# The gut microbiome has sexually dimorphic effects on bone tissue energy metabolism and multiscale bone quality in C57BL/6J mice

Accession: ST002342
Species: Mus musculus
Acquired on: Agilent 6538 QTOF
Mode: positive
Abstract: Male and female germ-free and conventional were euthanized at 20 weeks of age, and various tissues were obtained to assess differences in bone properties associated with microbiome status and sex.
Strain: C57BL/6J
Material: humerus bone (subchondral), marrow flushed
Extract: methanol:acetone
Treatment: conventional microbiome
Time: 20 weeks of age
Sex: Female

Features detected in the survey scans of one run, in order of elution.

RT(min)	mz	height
4.28	708.800	3.9e3
4.28	104.958	3.8e3
4.30	420.882	4.0e3
4.30	572.824	3.8e3
4.30	624.837	3.5e3
4.30	776.790	3.5e3
4.30	362.924	3.5e3
4.30	352.897	3.3e3
4.30	724.778	3.0e3
4.30	103.998	2.9e3
4.32	131.959	4.0e3
4.34	446.879	6.3e3
4.34	104.424	3.5e3
4.37	654.379	5.3e3
4.37	724.459	4.0e3
4.37	614.810	3.0e3
4.39	337.902	5.8e3
4.39	190.908	5.4e3
4.39	370.175	5.4e3
4.39	696.429	4.5e3
4.39	525.891	3.9e3
4.39	818.770	2.9e3
4.39	656.792	2.8e3
4.41	462.855	5.7e3
4.41	394.869	5.2e3
4.41	203.929	4.7e3
4.48	265.031	6.1e3
4.48	144.079	4.1e3
4.48	746.947	4.1e3
4.50	118.063	5.9e3
4.53	178.020	6.2e3
4.53	120.143	5.7e3
4.59	676.393	4.8e3
4.59	101.114	4.6e3
4.64	393.185	4.2e3
4.64	740.451	3.7e3
4.66	217.103	4.4e3
4.73	105.043	5.7e3
4.73	121.063	4.8e3
4.75	114.088	5.4e3
4.75	776.548	4.3e3
4.77	116.106	4.6e3
4.80	128.140	6.1e3
4.80	794.551	5.4e3
4.80	156.135	4.4e3
4.80	123.154	3.7e3
4.82	750.535	6.2e3
4.82	786.494	5.8e3
4.82	193.159	3.6e3
4.84	121.086	5.6e3
4.84	130.048	5.3e3
4.84	728.547	4.8e3
4.84	762.492	3.4e3
4.84	130.155	3.2e3
4.87	788.505	4.1e3
4.87	287.932	4.1e3
4.87	726.530	4.0e3
4.89	784.476	5.8e3
4.89	702.536	5.0e3
4.89	700.519	4.0e3
4.89	124.439	3.7e3
4.89	322.196	2.2e3
4.91	746.558	5.4e3
4.93	718.528	5.2e3
4.93	124.369	4.3e3
4.93	716.515	3.4e3
4.93	730.566	3.0e3
4.93	704.547	2.9e3
4.96	124.303	5.0e3
4.98	720.421	3.9e3
4.98	123.939	2.2e3
4.98	357.209	1.7e3
5.02	126.089	6.1e3
5.02	122.068	5.3e3
5.05	124.427	2.9e3
5.05	164.139	2.6e3
5.05	796.503	2.6e3
5.05	192.116	2.3e3
5.07	114.088	3.2e3
5.09	165.985	3.4e3
5.09	124.412	3.1e3
5.09	151.126	2.5e3
5.09	453.157	2.1e3
5.12	856.533	4.6e3
5.12	139.910	3.1e3
5.12	425.748	2.9e3
5.12	305.148	2.5e3
5.12	124.571	2.0e3
5.12	124.598	1.7e3
5.14	828.502	4.8e3
5.14	124.396	3.3e3
5.14	195.117	3.0e3
5.16	371.320	4.3e3
5.16	240.235	2.6e3
5.16	272.787	2.2e3
5.18	176.141	2.6e3
5.18	858.515	2.5e3
5.18	409.276	2.0e3
5.21	393.302	2.9e3
5.21	381.243	2.9e3
